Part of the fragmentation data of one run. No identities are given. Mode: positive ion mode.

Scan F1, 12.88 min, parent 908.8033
120.965 / 7
204.080 / 8
226.947 / 22
253.050 / 7
275.082 / 7
287.009 / 6
310.927 / 7
342.899 / 8
378.297 / 37
378.334 / 100
379.301 / 16
379.338 / 33
387.874 / 6
417.913 / 6
438.294 / 8
471.116 / 7
479.314 / 9
496.577 / 6
498.290 / 7
548.225 / 6
551.525 / 6
553.457 / 79
554.459 / 45
555.455 / 15
556.430 / 11
556.867 / 6
584.895 / 7
614.875 / 7
632.914 / 7
652.368 / 10
702.886 / 7
741.155 / 7
741.979 / 8
836.655 / 8
838.673 / 6
871.020 / 7

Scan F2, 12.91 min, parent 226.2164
100.937 / 12
109.099 / 8
141.981 / 7
143.964 / 8
145.931 / 8
163.937 / 9
167.071 / 9
170.151 / 11
182.961 / 7
184.198 / 12
184.948 / 6
185.100 / 8
197.113 / 6
210.120 / 5
212.148 / 17
226.216 / 100

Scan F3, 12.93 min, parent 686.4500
124.935 / 9
150.133 / 18
158.958 / 10
184.073 / 10
204.089 / 7
236.063 / 11
264.223 / 8
279.297 / 8
280.899 / 11
281.189 / 8
296.294 / 9
311.309 / 8
328.951 / 7
333.283 / 10
335.335 / 10
347.228 / 7
410.186 / 11
468.087 / 7
480.129 / 7
501.289 / 9
532.377 / 7
533.319 / 10
547.461 / 7
549.484 / 8
616.460 / 10
617.493 / 10
618.493 / 8
618.572 / 7
628.726 / 7
642.413 / 10
644.649 / 7
647.472 / 9
668.385 / 7
684.483 / 10
684.602 / 7
686.446 / 100

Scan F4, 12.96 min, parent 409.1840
99.093 / 1
106.044 / 1
114.039 / 1
116.053 / 20
117.060 / 2
118.045 / 1
129.149 / 1
130.090 / 1
148.024 / 1
149.033 / 2
155.046 / 1
162.042 / 1
172.117 / 100
173.120 / 10
174.112 / 4
184.078 / 5
185.078 / 1
204.090 / 33
205.091 / 4
206.087 / 5
208.902 / 1
264.272 / 1
265.270 / 3
284.909 / 1
342.167 / 1
399.365 / 1
407.336 / 1

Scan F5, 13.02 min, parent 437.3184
107.088 / 7
109.105 / 6
122.062 / 9
137.131 / 7
141.086 / 6
163.072 / 6
166.062 / 7
167.995 / 12
169.992 / 13
170.994 / 6
172.099 / 7
184.889 / 7
187.046 / 8
200.063 / 7
216.916 / 8
232.894 / 7
239.177 / 7
249.206 / 14
265.272 / 7
268.261 / 18
278.206 / 11
279.214 / 7
281.193 / 7
281.229 / 6
296.283 / 7
310.307 / 7
321.751 / 7
382.344 / 7
390.281 / 8
434.413 / 7
435.259 / 9
435.328 / 11
435.354 / 18
435.396 / 15
435.806 / 9
437.317 / 100

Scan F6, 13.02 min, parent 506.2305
108.050 / 10
151.136 / 10
172.114 / 34
172.988 / 13
173.997 / 10
174.991 / 15
188.016 / 13
195.922 / 10
204.085 / 10
222.094 / 12
237.137 / 10
250.181 / 11
264.265 / 13
265.068 / 10
285.218 / 12
286.217 / 12
301.203 / 11
314.315 / 9
317.205 / 10
317.244 / 12
436.326 / 9
437.314 / 10
461.223 / 13
463.281 / 12
463.350 / 14
464.109 / 21
465.343 / 18
467.354 / 12
478.326 / 9
485.438 / 13
491.312 / 11
503.324 / 21
503.457 / 9
504.344 / 16
504.441 / 64
506.230 / 100

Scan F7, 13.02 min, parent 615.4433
91.052 / 11
150.126 / 15
156.083 / 11
164.930 / 8
172.114 / 9
196.122 / 14
206.008 / 31
210.115 / 9
216.111 / 7
239.026 / 8
248.076 / 8
254.175 / 8
258.915 / 10
260.073 / 8
272.231 / 9
285.178 / 10
293.124 / 9
295.067 / 10
311.313 / 8
327.221 / 9
330.336 / 9
348.218 / 8
356.302 / 9
421.918 / 8
450.330 / 7
467.304 / 7
475.427 / 11
479.340 / 8
506.273 / 13
558.173 / 14
559.015 / 8
612.286 / 13
612.329 / 19
612.546 / 10
613.283 / 16
615.446 / 100

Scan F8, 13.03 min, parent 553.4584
107.969 / 12
150.128 / 30
171.134 / 12
172.117 / 15
174.078 / 12
230.123 / 18
236.904 / 15
269.036 / 16
270.235 / 13
270.976 / 15
271.237 / 13
281.289 / 15
286.136 / 21
294.936 / 13
299.320 / 15
311.281 / 12
330.285 / 15
349.859 / 19
368.379 / 13
379.935 / 19
386.265 / 12
419.831 / 15
420.884 / 16
467.355 / 18
471.119 / 13
513.104 / 13
513.356 / 18
515.437 / 15
520.410 / 14
533.333 / 13
550.619 / 18
551.431 / 17
551.504 / 12
551.581 / 32
551.632 / 26
553.451 / 100

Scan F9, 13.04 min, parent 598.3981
150.130 / 9
156.136 / 4
156.203 / 4
162.042 / 4
185.100 / 4
243.943 / 4
247.246 / 4
261.123 / 4
266.174 / 10
294.170 / 5
296.270 / 4
314.160 / 4
314.298 / 4
380.265 / 4
401.239 / 5
428.340 / 4
434.279 / 4
464.893 / 5
465.210 / 4
506.284 / 4
528.843 / 5
546.512 / 5
559.287 / 4
582.419 / 4
595.317 / 6
595.354 / 5
595.591 / 6
595.941 / 5
595.973 / 5
596.385 / 4
596.429 / 5
596.469 / 5
596.612 / 6
598.396 / 100

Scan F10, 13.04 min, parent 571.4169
109.060 / 4
116.054 / 3
123.043 / 5
133.101 / 4
155.063 / 5
169.096 / 5
171.116 / 4
172.114 / 8
196.111 / 4
207.106 / 4
225.162 / 4
228.195 / 4
256.260 / 4
263.163 / 4
283.272 / 4
287.164 / 4
305.111 / 4
337.219 / 4
349.277 / 3
358.270 / 4
366.295 / 6
367.314 / 7
415.309 / 4
455.182 / 5
504.428 / 6
509.481 / 4
510.335 / 4
529.435 / 4
532.442 / 4
551.642 / 5
553.394 / 5
555.355 / 7
568.489 / 8
568.583 / 7
569.450 / 13
571.417 / 100

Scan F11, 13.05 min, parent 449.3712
117.010 / 3
158.961 / 4
167.994 / 14
169.988 / 4
182.192 / 6
183.077 / 4
189.164 / 4
213.117 / 4
214.254 / 3
221.229 / 4
226.947 / 5
243.170 / 4
243.940 / 5
261.126 / 4
266.193 / 5
285.225 / 4
295.130 / 3
310.316 / 6
310.850 / 4
393.152 / 4
404.315 / 6
406.278 / 4
407.291 / 8
407.315 / 5
408.298 / 4
409.316 / 4
411.255 / 4
423.358 / 3
433.301 / 5
434.262 / 4
447.252 / 6
447.318 / 11
447.335 / 7
447.345 / 11
447.454 / 4
449.370 / 100

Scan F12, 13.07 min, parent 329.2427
141.160 / 8
159.134 / 7
175.950 / 9
177.917 / 8
191.066 / 10
201.185 / 8
237.097 / 9
269.196 / 8
285.280 / 8
286.275 / 17
286.322 / 8
287.296 / 7
289.161 / 8
303.289 / 10
304.297 / 8
311.302 / 17
327.226 / 26
327.259 / 6
327.351 / 8
329.243 / 100

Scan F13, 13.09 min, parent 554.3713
124.072 / 2
132.047 / 2
135.109 / 2
147.085 / 2
150.128 / 2
158.961 / 2
164.009 / 2
222.100 / 2
246.102 / 2
285.218 / 2
325.768 / 2
350.190 / 2
377.298 / 2
386.218 / 2
425.363 / 2
431.368 / 2
490.335 / 2
505.598 / 2
515.423 / 2
533.361 / 2
536.509 / 3
551.333 / 3
551.616 / 2
552.214 / 2
552.329 / 3
552.456 / 4
552.540 / 2
554.370 / 100

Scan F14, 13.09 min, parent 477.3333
135.005 / 5
148.961 / 4
149.061 / 9
150.124 / 4
168.071 / 5
172.115 / 5
174.115 / 4
184.045 / 4
210.071 / 5
256.299 / 4
264.168 / 5
269.244 / 6
271.985 / 5
282.221 / 4
282.265 / 6
312.307 / 4
313.212 / 5
349.870 / 5
391.307 / 4
407.346 / 4
410.384 / 4
418.271 / 5
420.345 / 5
431.335 / 5
434.352 / 6
435.320 / 6
437.296 / 6
439.134 / 6
439.328 / 5
460.326 / 4
474.394 / 5
475.096 / 22
475.320 / 34
475.405 / 4
477.332 / 100

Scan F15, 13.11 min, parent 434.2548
110.103 / 3
119.084 / 3
124.022 / 3
135.014 / 3
149.029 / 2
166.986 / 13
167.823 / 3
167.994 / 67
168.999 / 9
169.988 / 8
174.938 / 3
184.891 / 4
200.052 / 2
207.031 / 3
217.168 / 2
226.128 / 2
226.961 / 3
237.162 / 3
239.143 / 3
254.883 / 3
269.225 / 2
270.202 / 3
311.263 / 2
320.862 / 3
348.754 / 3
357.223 / 3
359.268 / 3
377.240 / 3
391.201 / 2
391.260 / 2
391.300 / 6
417.237 / 3
419.333 / 3
431.814 / 2
432.375 / 6
434.253 / 100

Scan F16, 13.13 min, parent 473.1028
116.054 / 32
117.051 / 4
118.048 / 5
128.144 / 5
132.987 / 4
134.998 / 4
136.112 / 4
140.147 / 4
149.063 / 3
150.129 / 3
165.019 / 4
171.132 / 4
172.114 / 50
200.952 / 3
226.951 / 4
260.998 / 4
265.950 / 3
270.016 / 4
270.982 / 3
271.978 / 4
284.016 / 4
286.040 / 10
336.922 / 4
359.053 / 4
371.253 / 3
403.275 / 4
433.311 / 4
455.350 / 3
469.142 / 4
470.260 / 3
470.470 / 7
471.104 / 100
471.248 / 37
471.332 / 8
471.568 / 5
473.100 / 96

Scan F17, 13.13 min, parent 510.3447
135.002 / 2
162.133 / 2
172.118 / 5
173.075 / 2
185.108 / 3
187.141 / 2
189.170 / 2
244.979 / 2
283.202 / 2
287.235 / 2
300.174 / 2
319.129 / 2
324.287 / 2
344.194 / 3
346.187 / 2
381.298 / 2
452.350 / 2
459.327 / 2
460.335 / 2
467.361 / 2
471.100 / 3
471.356 / 4
472.359 / 2
473.350 / 3
487.224 / 2
490.327 / 3
490.445 / 2
493.332 / 2
507.488 / 3
507.865 / 2
508.243 / 2
508.325 / 3
508.405 / 3
508.484 / 5
508.584 / 18
510.344 / 100

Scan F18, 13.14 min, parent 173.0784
135.107 / 10
160.100 / 13
173.078 / 100

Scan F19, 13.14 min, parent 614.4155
95.084 / 8
107.082 / 8
135.120 / 9
149.136 / 8
150.128 / 20
164.007 / 14
173.078 / 8
176.989 / 9
187.166 / 7
199.177 / 8
200.958 / 9
238.227 / 11
243.120 / 10
256.175 / 7
263.980 / 8
285.840 / 8
296.047 / 8
311.211 / 7
311.306 / 8
325.212 / 7
325.959 / 9
346.224 / 8
359.201 / 8
378.273 / 7
477.332 / 11
567.976 / 8
571.382 / 15
573.410 / 8
581.387 / 8
611.300 / 9
611.888 / 11
612.386 / 9
612.446 / 9
612.547 / 9
612.716 / 8
614.414 / 100

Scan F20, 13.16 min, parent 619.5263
103.007 / 5
125.993 / 9
147.991 / 4
178.973 / 5
188.932 / 4
191.956 / 4
206.971 / 5
226.946 / 4
247.929 / 7
287.950 / 7
291.932 / 6
304.139 / 4
309.950 / 6
323.255 / 6
332.933 / 7
332.953 / 5
351.959 / 7
352.939 / 4
354.929 / 6
391.973 / 6
393.970 / 10
413.970 / 10
415.975 / 7
455.991 / 16
457.985 / 6
475.988 / 7
477.991 / 19
478.978 / 7
520.002 / 7
540.010 / 33
541.017 / 5
558.020 / 9
616.560 / 10
617.064 / 6
617.580 / 6
619.527 / 100

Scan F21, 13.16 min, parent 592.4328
116.056 / 12
121.099 / 15
136.112 / 11
142.946 / 12
149.129 / 10
150.130 / 25
176.143 / 12
184.892 / 19
216.167 / 11
216.203 / 12
237.224 / 11
243.196 / 65
244.195 / 18
252.270 / 10
256.005 / 11
268.106 / 10
270.271 / 12
271.227 / 100
283.205 / 10
322.215 / 16
323.219 / 11
350.247 / 29
351.248 / 18
390.014 / 36
391.008 / 11
419.350 / 12
451.419 / 38
452.417 / 10
479.253 / 12
533.467 / 13
589.428 / 14
589.564 / 18
590.374 / 13
590.427 / 22
590.560 / 14
592.429 / 46

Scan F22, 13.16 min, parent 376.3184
96.043 / 6
134.098 / 5
136.931 / 7
145.105 / 9
172.133 / 6
175.948 / 8
213.036 / 5
218.891 / 5
228.195 / 8
240.907 / 9
273.079 / 5
288.261 / 8
306.890 / 6
311.924 / 5
317.286 / 6
318.294 / 8
352.862 / 6
374.285 / 8
376.317 / 100

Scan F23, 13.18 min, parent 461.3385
110.955 / 5
127.035 / 5
128.145 / 5
158.963 / 10
167.993 / 5
168.071 / 4
172.120 / 5
177.050 / 4
180.044 / 4
181.119 / 4
200.955 / 5
226.961 / 5
261.149 / 5
281.296 / 4
326.221 / 5
329.193 / 5
338.217 / 4
357.306 / 5
359.200 / 5
391.283 / 4
394.171 / 4
418.397 / 7
421.280 / 6
422.322 / 4
426.332 / 5
442.311 / 4
458.249 / 5
458.295 / 6
458.331 / 7
458.466 / 6
459.258 / 4
459.324 / 46
461.338 / 100

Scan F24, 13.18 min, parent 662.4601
105.069 / 4
116.048 / 4
149.133 / 4
150.132 / 9
151.136 / 4
158.961 / 4
164.141 / 4
172.109 / 4
173.079 / 4
234.945 / 4
246.236 / 4
265.251 / 4
271.165 / 5
277.046 / 4
328.179 / 4
329.178 / 4
359.221 / 5
362.944 / 4
442.115 / 4
462.065 / 4
462.116 / 23
464.108 / 5
464.426 / 4
519.475 / 5
523.476 / 8
578.344 / 4
658.926 / 5
659.310 / 5
659.366 / 4
659.412 / 9
659.621 / 5
660.427 / 5
660.501 / 6
660.585 / 5
660.626 / 4
662.457 / 100

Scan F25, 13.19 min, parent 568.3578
108.077 / 8
116.054 / 14
135.007 / 14
150.126 / 11
172.114 / 7
173.116 / 8
174.133 / 7
178.121 / 7
188.973 / 8
210.088 / 7
212.098 / 8
216.184 / 7
224.111 / 8
225.118 / 9
287.245 / 7
312.332 / 8
335.263 / 7
340.956 / 8
351.200 / 8
362.929 / 7
367.253 / 7
395.225 / 7
400.159 / 7
408.897 / 7
411.207 / 7
430.926 / 11
439.211 / 11
440.213 / 8
477.377 / 10
527.434 / 10
549.568 / 8
565.394 / 10
566.427 / 12
566.466 / 9
566.557 / 19
568.356 / 100

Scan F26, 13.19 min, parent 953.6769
174.935 / 10
213.963 / 14
216.921 / 11
226.949 / 17
243.945 / 11
277.968 / 14
286.962 / 16
311.004 / 11
313.008 / 11
327.221 / 10
395.297 / 10
403.175 / 14
459.357 / 11
464.095 / 11
468.126 / 13
471.099 / 12
472.108 / 11
473.098 / 15
479.357 / 13
496.570 / 11
504.449 / 10
505.424 / 13
522.587 / 30
537.099 / 10
619.529 / 11
680.817 / 12
735.380 / 10
746.263 / 12
746.513 / 11
764.515 / 11
814.394 / 11
820.356 / 11
922.803 / 11
950.623 / 13
951.682 / 12
953.668 / 100

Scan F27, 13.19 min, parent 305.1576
117.961 / 6
158.963 / 9
179.106 / 6
204.086 / 7
218.932 / 11
219.863 / 7
255.984 / 11
262.179 / 7
276.172 / 8
285.225 / 7
302.928 / 4
303.216 / 4
305.157 / 100

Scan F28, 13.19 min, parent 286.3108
107.078 / 6
135.002 / 7
181.160 / 7
182.109 / 11
204.817 / 5
216.922 / 9
217.113 / 11
243.136 / 11
246.089 / 12
269.293 / 5
284.295 / 48
284.331 / 8
286.311 / 100

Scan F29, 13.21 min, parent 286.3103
109.101 / 8
157.099 / 11
158.958 / 8
216.919 / 8
217.110 / 11
228.017 / 7
238.872 / 9
272.244 / 11
273.154 / 4
284.237 / 7
284.297 / 25
286.311 / 100

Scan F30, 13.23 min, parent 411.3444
133.072 / 10
135.056 / 10
137.099 / 9
143.062 / 10
146.053 / 9
157.077 / 10
158.961 / 8
161.070 / 12
171.092 / 9
175.961 / 12
178.172 / 9
199.127 / 11
213.134 / 8
216.925 / 10
219.922 / 8
254.064 / 10
277.908 / 11
284.916 / 10
297.223 / 8
301.143 / 9
309.262 / 9
322.876 / 12
323.266 / 8
340.189 / 13
343.120 / 9
351.271 / 12
364.314 / 10
365.364 / 11
368.298 / 9
371.242 / 10
379.346 / 12
396.414 / 11
405.356 / 12
409.302 / 17
409.372 / 11
411.345 / 100

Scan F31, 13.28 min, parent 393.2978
101.057 / 1
109.101 / 2
114.090 / 2
119.088 / 1
121.029 / 4
135.005 / 2
141.051 / 2
149.024 / 100
149.170 / 1
150.026 / 16
150.979 / 2
151.033 / 2
158.986 / 2
159.121 / 2
167.033 / 10
168.038 / 2
169.040 / 1
225.156 / 2
255.252 / 2
261.146 / 2
279.160 / 2
280.155 / 1
310.159 / 2
324.321 / 2
330.014 / 1
338.345 / 1
339.884 / 2
388.066 / 2
390.320 / 2
391.317 / 2
393.298 / 70

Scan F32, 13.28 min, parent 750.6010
107.975 / 1
184.079 / 2
185.075 / 1
226.956 / 1
235.101 / 1
301.142 / 13
302.147 / 3
360.318 / 3
413.266 / 100
413.907 / 1
414.269 / 27
415.273 / 5
433.279 / 1
454.293 / 1
475.383 / 3
747.639 / 1

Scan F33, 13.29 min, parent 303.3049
96.094 / 75
107.963 / 100
121.099 / 58
149.136 / 72
155.098 / 72
183.018 / 61
246.124 / 83
301.175 / 48
301.203 / 87
303.303 / 78

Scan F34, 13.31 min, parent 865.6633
132.986 / 1
146.986 / 2
165.147 / 2
166.081 / 2
226.946 / 2
244.979 / 2
282.281 / 2
301.144 / 3
309.276 / 2
360.323 / 2
410.376 / 2
410.467 / 2
413.267 / 5
414.266 / 3
435.362 / 2
462.354 / 3
470.661 / 1
471.244 / 13
472.249 / 11
472.935 / 2
473.252 / 4
474.252 / 2
475.386 / 100
475.470 / 2
476.248 / 2
476.388 / 23
477.335 / 2
477.392 / 5
511.410 / 2
543.501 / 2
680.615 / 1
722.480 / 2
725.548 / 2
798.394 / 2
862.534 / 2
863.617 / 2

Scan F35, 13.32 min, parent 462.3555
135.000 / 2
149.131 / 2
150.130 / 5
158.964 / 2
166.083 / 2
172.121 / 3
192.071 / 2
201.050 / 2
216.919 / 2
217.095 / 2
226.179 / 2
227.033 / 2
234.067 / 2
265.956 / 2
265.999 / 2
293.297 / 1
319.258 / 2
326.883 / 2
393.298 / 2
403.303 / 2
418.348 / 2
419.281 / 1
420.341 / 2
423.323 / 2
426.850 / 3
443.354 / 1
446.410 / 2
458.837 / 3
459.321 / 2
459.393 / 2
460.328 / 2
460.396 / 2
462.355 / 100

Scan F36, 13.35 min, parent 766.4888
136.110 / 5
140.074 / 6
179.191 / 5
226.952 / 11
261.133 / 5
270.977 / 6
299.151 / 5
300.902 / 5
334.311 / 5
359.212 / 4
362.931 / 5
407.353 / 5
427.284 / 5
451.386 / 4
453.404 / 5
454.401 / 5
455.369 / 5
457.274 / 6
457.321 / 5
458.302 / 6
459.323 / 6
471.242 / 5
491.923 / 4
505.316 / 5
510.371 / 5
514.488 / 5
551.357 / 23
552.356 / 6
560.837 / 5
577.372 / 19
578.365 / 15
586.489 / 5
627.534 / 5
698.703 / 5
708.442 / 5
766.487 / 100

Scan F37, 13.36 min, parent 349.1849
150.127 / 9
164.144 / 8
167.089 / 7
184.083 / 14
203.027 / 12
207.048 / 6
213.149 / 10
264.258 / 8
265.097 / 8
292.075 / 11
304.840 / 7
335.306 / 5
346.235 / 12
346.313 / 5
347.328 / 5
349.184 / 100

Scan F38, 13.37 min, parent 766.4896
129.990 / 6
135.005 / 6
149.131 / 6
220.035 / 6
224.008 / 7
226.952 / 24
238.257 / 7
256.985 / 6
288.998 / 7
296.911 / 6
301.261 / 7
341.294 / 6
357.216 / 6
363.309 / 6
393.258 / 6
407.301 / 6
427.288 / 6
446.915 / 6
455.348 / 6
457.316 / 9
458.321 / 7
459.408 / 7
551.350 / 19
552.359 / 6
565.002 / 7
577.375 / 15
578.368 / 7
579.383 / 7
593.484 / 6
621.511 / 7
627.459 / 7
628.561 / 8
701.230 / 8
736.104 / 6
764.460 / 11
766.487 / 100

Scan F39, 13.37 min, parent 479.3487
107.965 / 6
116.056 / 7
167.998 / 6
216.026 / 6
218.920 / 7
228.276 / 8
255.284 / 9
258.275 / 8
259.925 / 5
278.184 / 5
286.025 / 7
287.235 / 6
300.247 / 9
314.195 / 7
322.051 / 5
337.266 / 5
349.230 / 7
351.226 / 5
385.385 / 6
394.254 / 6
396.351 / 8
413.332 / 7
433.185 / 5
435.318 / 9
438.336 / 6
440.297 / 8
441.322 / 7
459.314 / 8
464.524 / 6
476.383 / 26
476.426 / 10
477.244 / 7
477.332 / 91
477.397 / 29
477.658 / 5
479.349 / 100

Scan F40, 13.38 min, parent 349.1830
234.963 / 5
287.181 / 6
332.197 / 6
347.099 / 7
347.269 / 7
349.182 / 100

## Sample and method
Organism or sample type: Veillonella sp. 6127
MS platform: maXis
This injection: material: biofilm extract
Project: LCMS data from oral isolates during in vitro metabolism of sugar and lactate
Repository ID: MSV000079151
